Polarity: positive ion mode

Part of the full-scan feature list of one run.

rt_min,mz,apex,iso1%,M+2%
11.97,117.965,1.3e1,-,-
11.97,572.442,2.8e1,-,-
11.97,141.002,2.0e1,-,-
11.97,112.958,9.4e0,-,-
11.98,528.420,3.5e1,-,-
11.98,186.965,3.1e1,-,-
11.98,145.961,1.4e1,-,-
11.99,130.973,2.1e1,-,-
12.00,529.412,1.5e1,-,-
12.00,101.074,1.1e1,-,-
12.01,533.376,1.9e1,-,-
12.02,528.412,4.2e1,-,-
12.02,454.374,3.2e1,-,-
12.02,446.327,1.6e1,-,-
12.04,141.964,4.3e1,-,-
12.04,112.520,1.9e1,-,-
12.05,379.315,4.8e1,-,-
12.05,125.970,1.1e1,-,-
12.06,467.361,1.7e1,-,-
12.06,358.274,1.6e1,-,-
12.07,498.403,2.1e1,-,-
12.07,145.955,1.3e1,-,-
12.08,291.259,3.4e1,-,-
12.08,402.295,2.2e1,-,-
12.08,112.518,1.8e1,-,-
12.08,445.313,4.4e1,-,-
12.08,115.968,3.0e1,-,-
12.08,839.489,1.5e1,-,-
12.09,139.992,4.9e1,-,-
12.09,455.305,3.6e1,-,-
12.09,423.338,3.4e1,-,-
12.09,141.000,1.8e1,-,-
12.09,165.989,1.6e1,-,-
12.09,158.005,1.5e1,-,-
12.10,128.956,2.2e1,-,-
12.11,145.961,1.4e1,-,-
12.11,140.968,1.1e1,-,-
12.11,459.338,1.0e1,-,-
12.12,140.998,2.2e1,-,-
12.13,130.967,2.1e1,-,-
12.13,223.995,1.4e1,-,-
12.13,277.185,2.4e1,-,-
12.13,117.965,1.5e1,-,-
12.14,138.980,1.3e1,-,-
12.15,415.314,1.8e1,-,-
12.15,436.293,1.3e1,-,-
12.16,337.279,1.5e1,-,-
12.16,101.073,1.5e1,-,-
12.17,349.297,1.7e1,-,-
12.18,597.308,4.2e1,-,-
12.18,158.010,1.6e1,-,-
12.19,145.957,2.5e1,-,-
12.19,112.971,1.2e1,-,-
12.19,336.310,1.7e1,-,-
12.19,619.314,9.1e0,-,-
12.20,165.988,1.4e1,-,-
12.21,498.369,3.1e1,-,-
12.21,335.270,1.6e1,-,-
12.21,130.009,1.3e1,-,-
12.22,580.299,2.2e1,-,-
12.22,335.276,2.0e1,-,-
12.23,141.002,2.5e1,-,-
12.24,128.956,2.6e1,-,-
12.24,839.492,1.8e1,-,-
12.24,223.991,1.3e1,-,-
12.24,277.223,1.1e1,-,-
12.26,223.991,1.3e1,-,-
12.26,169.977,1.0e1,-,-
12.27,115.967,2.9e1,-,-
12.27,113.014,1.6e1,-,-
12.28,140.998,2.1e1,-,-
12.28,137.966,1.2e1,-,-
12.29,145.952,1.3e1,-,-
12.29,140.963,1.3e1,-,-
12.29,101.011,1.0e1,-,-
12.30,415.231,1.5e1,-,-
12.30,111.987,9.8e0,-,-
12.31,141.967,4.8e1,-,-
12.31,156.996,1.4e1,-,-
12.33,839.506,1.9e1,-,-
12.34,241.888,1.9e1,-,-
12.34,223.995,1.6e1,-,-
12.35,158.007,1.5e1,-,-
12.35,117.964,1.1e1,-,-
12.37,186.960,2.5e1,-,-
12.37,141.002,2.2e1,-,-
12.39,113.017,2.2e1,-,-
12.39,125.970,1.1e1,-,-
12.40,895.425,1.4e1,-,-
12.40,101.076,1.2e1,-,-
12.40,112.519,2.2e1,-,-
12.41,380.339,1.0e1,-,-
12.43,145.956,1.7e1,-,-
12.44,117.964,1.4e1,-,-
12.44,144.990,1.3e1,-,-
12.46,480.309,2.5e1,-,-
12.47,840.525,1.7e1,-,-
12.47,101.072,1.2e1,-,-
12.48,115.967,3.0e1,-,-
12.49,165.989,1.6e1,-,-
12.50,182.966,2.6e1,-,-
12.50,433.241,1.0e1,-,-
12.51,158.002,1.5e1,-,-
12.51,113.968,3.9e1,-,-
12.51,141.962,3.3e1,-,-
12.51,128.955,3.1e1,-,-
12.52,145.959,1.8e1,-,-
12.53,143.964,4.3e1,-,-
12.53,141.988,3.3e1,-,-
12.53,154.969,1.9e1,-,-
12.54,223.994,1.7e1,-,-
12.54,512.411,1.3e1,-,-
12.54,156.995,1.0e1,-,-
12.57,140.957,1.2e1,-,-
12.58,184.992,4.2e1,-,-
12.58,144.985,9.8e0,-,-
12.59,139.992,5.0e1,-,-
12.59,196.000,1.0e1,-,-
12.60,115.970,2.9e1,-,-
12.60,243.885,2.5e1,-,-
12.61,149.027,2.8e1,-,-
12.61,101.071,1.4e1,-,-
12.61,301.155,1.3e1,-,-
12.61,429.317,1.0e1,-,-
12.62,140.996,2.5e1,-,-
12.62,258.897,1.3e1,-,-
12.62,165.987,2.0e1,-,-
12.62,100.012,1.8e1,-,-
12.63,125.966,1.3e1,-,-
12.65,166.003,1.0e1,-,-
12.66,182.967,2.9e1,-,-
12.66,141.000,2.9e1,-,-
12.66,856.544,9.1e0,-,-
12.66,124.963,9.1e0,-,-
12.67,144.986,9.1e0,-,-
12.68,141.988,2.5e1,-,-
12.68,241.892,2.4e1,-,-
12.68,101.075,1.1e1,-,-
12.68,113.019,1.8e1,-,-
12.69,130.972,1.4e1,-,-
12.70,158.003,1.9e1,-,-
12.70,142.994,1.4e1,-,-
12.71,840.514,2.0e1,-,-
12.71,468.391,1.7e1,-,-
12.71,145.958,1.7e1,-,-
12.71,473.343,1.4e1,-,-
12.72,101.011,9.1e0,-,-
12.73,140.961,1.6e1,-,-
12.74,130.967,1.3e1,-,-
12.74,242.892,9.1e0,-,-
12.75,241.891,1.9e1,-,-
12.75,243.891,1.8e1,-,-
12.76,839.515,3.6e1,-,-
12.77,165.990,2.1e1,-,-
12.77,429.323,2.1e1,-,-
12.77,178.995,1.0e1,-,-
12.78,141.963,3.8e1,-,-
12.78,112.520,2.7e1,-,-
12.78,128.954,1.5e1,-,-
12.78,101.077,1.4e1,-,-
12.80,144.996,1.2e1,-,-
12.82,115.968,3.0e1,-,-
12.82,840.519,1.8e1,-,-
12.82,178.997,1.0e1,-,-
12.83,243.893,2.2e1,-,-
12.84,137.965,9.8e0,-,-
12.84,158.964,3.8e1,-,-
12.84,165.990,2.0e1,-,-
12.84,471.260,1.3e1,-,-
12.85,101.072,1.3e1,-,-
12.85,158.004,1.1e1,-,-
12.85,114.019,1.0e1,-,-
12.85,144.991,9.1e0,-,-
12.86,385.296,2.2e1,-,-
12.88,182.969,3.1e1,-,-
12.88,841.520,9.1e0,-,-
12.89,142.993,1.6e1,-,-
12.89,130.967,1.1e1,-,-
12.89,149.026,1.1e1,-,-
12.89,101.511,1.0e1,-,-
12.90,143.964,4.1e1,-,-
12.90,429.323,2.3e1,-,-
12.90,154.973,1.4e1,-,-
12.90,512.424,1.2e1,-,-
12.91,117.964,1.7e1,-,-
12.92,141.001,2.6e1,-,-
12.92,380.331,9.1e0,-,-
12.93,126.975,9.1e0,-,-
12.93,245.885,9.1e0,-,-
12.94,394.354,1.5e1,-,-
12.95,113.967,3.5e1,-,-
12.95,186.976,3.2e1,-,-
12.95,841.492,1.1e1,-,-
12.96,243.891,2.3e1,-,-
12.96,145.954,2.0e1,-,-
12.96,125.971,9.1e0,-,-
12.96,350.323,9.1e0,-,-
12.97,138.983,1.0e1,-,-
12.98,158.006,1.4e1,-,-
12.99,549.418,2.3e1,-,-
12.99,165.995,1.9e1,-,-
13.00,112.519,3.1e1,-,-
13.01,531.418,3.6e1,33,-
13.02,895.439,2.8e1,-,-
13.02,137.967,1.7e1,-,-
13.02,363.322,1.4e1,-,-
13.04,873.526,2.6e1,-,-
13.04,659.362,2.1e1,-,-
13.04,223.998,1.9e1,-,-
13.05,115.967,2.5e1,-,-
13.05,140.961,1.4e1,-,-
13.05,101.509,1.2e1,-,-
13.06,145.959,2.0e1,-,-
13.06,101.072,1.8e1,-,-
13.06,890.560,1.7e1,-,-
13.06,341.265,1.2e1,-,-
13.06,137.964,9.4e0,-,-
13.06,158.964,3.1e1,-,-
13.06,241.894,2.2e1,-,-
13.06,429.326,1.7e1,-,-
13.06,108.966,9.1e0,-,-
13.07,113.020,3.0e1,-,-
13.08,140.998,3.3e1,-,-
13.09,128.956,1.5e1,-,-
13.10,873.541,1.2e1,-,-
13.11,856.538,1.3e1,-,-
13.11,408.372,1.2e1,-,-
13.12,465.218,2.1e1,67,-
13.13,241.892,1.8e1,-,-
13.13,101.074,1.5e1,-,-
13.14,839.507,3.6e1,61,-
13.14,466.228,1.7e1,-,-
13.14,549.427,1.2e1,-,-
13.14,130.970,9.5e0,-,-
13.15,284.925,1.0e1,-,-
13.16,138.981,1.4e1,-,-
13.17,158.007,1.4e1,-,-
13.17,245.883,1.3e1,-,-
13.17,158.967,4.4e1,-,-
13.17,141.989,3.5e1,-,-
13.17,897.411,1.0e1,-,-
13.19,839.496,3.7e1,-,-
13.20,145.959,1.8e1,-,-
13.21,100.013,1.9e1,-,-
13.21,140.961,1.3e1,-,-
13.21,841.510,9.1e0,-,-
13.22,141.960,3.0e1,-,-
13.22,142.993,2.2e1,-,-
13.23,243.889,2.8e1,-,-
13.23,286.902,9.1e0,-,-
13.24,140.955,1.6e1,-,-
13.24,156.996,1.4e1,-,-
13.24,144.988,1.2e1,-,-
13.24,526.438,1.0e1,-,-
13.25,165.993,1.8e1,-,-
13.25,101.075,1.5e1,-,-
13.26,140.999,2.9e1,-,-
13.26,114.016,1.0e1,-,-
13.27,115.965,2.6e1,-,-
13.27,154.971,1.5e1,-,-
13.28,137.967,1.1e1,-,-
13.28,856.522,1.0e1,-,-
13.29,165.989,2.1e1,-,-
13.29,101.010,1.1e1,-,-
13.32,142.996,1.8e1,-,-
13.34,284.915,1.6e1,-,-
13.34,128.954,1.0e1,-,-
13.34,897.433,1.2e1,-,-
13.35,112.518,3.1e1,-,-
13.35,223.998,2.2e1,-,-
13.36,353.270,3.0e1,-,-
13.37,141.987,4.7e1,-,-
13.37,895.422,1.8e1,-,-
13.38,138.983,1.2e1,-,-
13.38,896.446,1.0e1,-,-
13.39,839.502,3.6e1,-,-
13.39,141.960,3.2e1,-,-
13.40,140.997,3.2e1,-,-
13.40,313.903,9.1e0,-,-
13.41,241.894,2.6e1,-,-
13.41,101.012,9.1e0,-,-
13.42,182.966,3.2e1,-,-
13.42,113.965,2.7e1,-,-
13.43,113.969,2.5e1,-,-
13.43,154.971,1.2e1,-,-
13.44,138.979,1.4e1,-,-
13.44,125.972,1.1e1,-,-
13.44,130.969,9.1e0,-,-
13.45,182.972,3.5e1,-,-
13.45,101.071,1.6e1,-,-
13.49,145.958,2.1e1,-,-
13.50,897.414,1.1e1,-,-
13.51,101.074,1.7e1,-,-
13.51,841.500,1.2e1,-,-
13.52,337.280,4.9e1,-,-
13.53,473.272,3.3e1,-,-
13.53,509.296,3.3e1,-,-
13.54,100.959,1.2e1,-,-
13.55,447.253,4.7e1,-,-
13.55,241.887,2.5e1,-,-
13.55,179.000,1.0e1,-,-
13.55,540.194,1.6e1,-,-
13.55,224.995,9.1e0,-,-
13.56,223.994,2.3e1,-,-
13.57,165.990,2.3e1,-,-
13.58,290.615,1.4e1,-,-
13.58,114.018,1.1e1,-,-
13.59,491.278,3.4e1,-,-
13.59,539.200,3.2e1,-,-
13.59,154.997,1.1e1,-,-
13.60,447.259,3.8e1,-,-
13.60,505.255,2.3e1,-,-
13.60,541.202,1.6e1,-,-
13.61,284.914,1.3e1,-,-
13.61,125.975,1.0e1,-,-
13.61,113.018,3.2e1,-,-
13.61,483.279,2.8e1,-,-
13.61,270.098,1.7e1,-,-
13.62,839.519,3.0e1,-,-
13.62,302.987,1.9e1,-,-
13.62,466.272,1.4e1,-,-
13.63,156.993,1.6e1,-,-
13.64,117.965,1.5e1,-,-
13.64,109.524,1.0e1,-,-
13.65,186.980,3.8e1,-,-
13.65,223.992,2.4e1,-,-
13.66,182.969,2.9e1,-,-
13.66,165.994,1.5e1,-,-
13.66,138.983,1.2e1,-,-
13.66,142.993,2.3e1,-,-
13.66,539.202,2.0e1,-,-
13.66,270.103,1.7e1,-,-
13.67,312.271,1.7e1,-,-
13.68,158.965,2.1e1,-,-
13.68,313.911,1.2e1,-,-
13.68,841.513,1.2e1,-,-
13.69,100.013,1.9e1,-,-
13.70,243.891,3.7e1,-,-
13.71,839.496,3.3e1,-,-
13.71,113.967,2.5e1,-,-
13.72,101.072,1.7e1,-,-
13.72,839.509,3.6e1,-,-
13.72,245.887,2.0e1,-,-
13.72,153.964,9.1e0,-,-
13.73,223.998,2.5e1,-,-
13.75,834.626,1.0e1,-,-
13.76,163.994,9.1e0,-,-
13.77,182.967,4.4e1,-,-
13.77,115.968,3.3e1,-,-
13.77,141.965,3.1e1,-,-
13.77,144.983,1.7e1,-,-
13.78,524.378,2.9e1,-,-
13.79,141.000,3.7e1,-,-
13.79,117.962,1.7e1,-,-
13.79,790.590,1.3e1,-,-
13.81,243.887,3.0e1,-,-
13.81,895.425,2.2e1,-,-
13.81,101.012,1.2e1,-,-
13.81,473.345,1.0e1,-,-
13.83,702.547,1.1e1,-,-
13.84,840.530,2.1e1,-,-
13.84,417.246,2.0e1,-,-
13.85,154.973,2.1e1,-,-
13.85,896.426,1.0e1,-,-
13.86,897.433,1.3e1,-,-
13.87,101.010,1.1e1,-,-
13.90,243.890,3.8e1,-,-
13.90,245.887,2.3e1,-,-
13.90,144.981,1.4e1,-,-
13.90,487.370,1.0e1,-,-
13.91,115.970,2.9e1,-,-
13.91,286.913,1.4e1,-,-
13.92,141.002,2.9e1,-,-
13.92,658.504,9.1e0,-,-
13.93,165.992,2.1e1,-,-
13.94,182.969,4.4e1,-,-
13.94,115.966,2.8e1,-,-
13.94,841.522,1.2e1,-,-
13.95,145.958,3.0e1,-,-
13.95,895.440,1.6e1,-,-
13.95,615.421,1.1e1,-,-
13.96,614.490,1.1e1,-,-
13.97,141.990,3.4e1,-,-
13.97,141.960,2.6e1,-,-
13.97,284.918,2.5e1,-,-
13.98,840.505,1.7e1,-,-
13.98,114.018,1.4e1,-,-
13.98,417.243,1.2e1,-,-
13.98,286.910,1.1e1,-,-
13.99,633.416,1.6e1,-,-
13.99,115.971,2.7e1,-,-
13.99,158.963,1.6e1,-,-
14.00,633.429,1.5e1,-,-
14.00,101.506,1.0e1,-,-
14.02,839.521,2.9e1,-,-
14.03,158.967,1.9e1,-,-
14.05,101.015,1.1e1,-,-
14.05,182.972,3.4e1,-,-
14.05,165.991,2.1e1,-,-
14.06,241.889,2.5e1,-,-
